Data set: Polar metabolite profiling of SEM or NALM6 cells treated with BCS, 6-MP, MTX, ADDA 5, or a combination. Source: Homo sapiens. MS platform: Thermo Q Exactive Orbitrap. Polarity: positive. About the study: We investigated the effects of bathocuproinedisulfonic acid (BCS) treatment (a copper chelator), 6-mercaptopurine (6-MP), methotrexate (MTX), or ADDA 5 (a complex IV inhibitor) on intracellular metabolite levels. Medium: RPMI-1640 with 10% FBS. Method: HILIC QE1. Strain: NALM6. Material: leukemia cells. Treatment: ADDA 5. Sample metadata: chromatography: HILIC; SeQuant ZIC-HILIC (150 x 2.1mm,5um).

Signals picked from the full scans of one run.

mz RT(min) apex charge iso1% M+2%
201.050 5.87 2.3e5 - - -
260.076 5.87 2.0e5 - - -
123.096 5.87 1.6e5 - - -
211.180 5.87 9.3e4 - - -
185.164 5.87 9.1e4 - - -
188.055 5.87 6.1e4 - - -
300.068 5.90 3.7e5 - - -
134.081 5.90 2.6e5 - - -
200.183 5.90 1.1e5 - - -
302.244 5.90 8.5e4 - - -
182.044 5.92 1.4e5 - - -
233.113 5.92 9.8e4 - - -
397.145 5.92 8.1e4 - - -
330.080 5.92 7.3e4 - - -
804.942 5.95 2.2e5 1 39 -
334.112 5.95 1.7e5 - - -
396.998 5.95 6.5e4 - - -
174.127 5.98 1.4e5 - - -
290.240 5.98 1.1e5 - - -
157.097 5.98 8.9e4 - - -
336.139 5.98 8.6e4 - - -
84.064 5.98 6.7e4 - - -
166.072 6.00 4.9e5 - - -
240.109 6.00 4.5e5 - - -
124.123 6.00 3.1e5 - - -
393.149 6.00 1.9e5 - - -
136.021 6.00 1.7e5 - - -
139.074 6.00 1.7e5 - - -
242.124 6.00 1.6e5 - - -
163.097 6.00 1.1e5 - - -
100.082 6.00 9.5e4 - - -
133.079 6.00 8.2e4 - - -
433.330 6.00 7.8e4 - - -
195.135 6.00 7.7e4 - - -
365.025 6.00 7.3e4 - - -
421.334 6.00 7.3e4 - - -
71.068 6.00 6.5e4 - - -
371.277 6.00 6.1e4 - - -
758.567 6.00 6.1e4 - - -
435.219 6.03 4.5e5 1 35 -
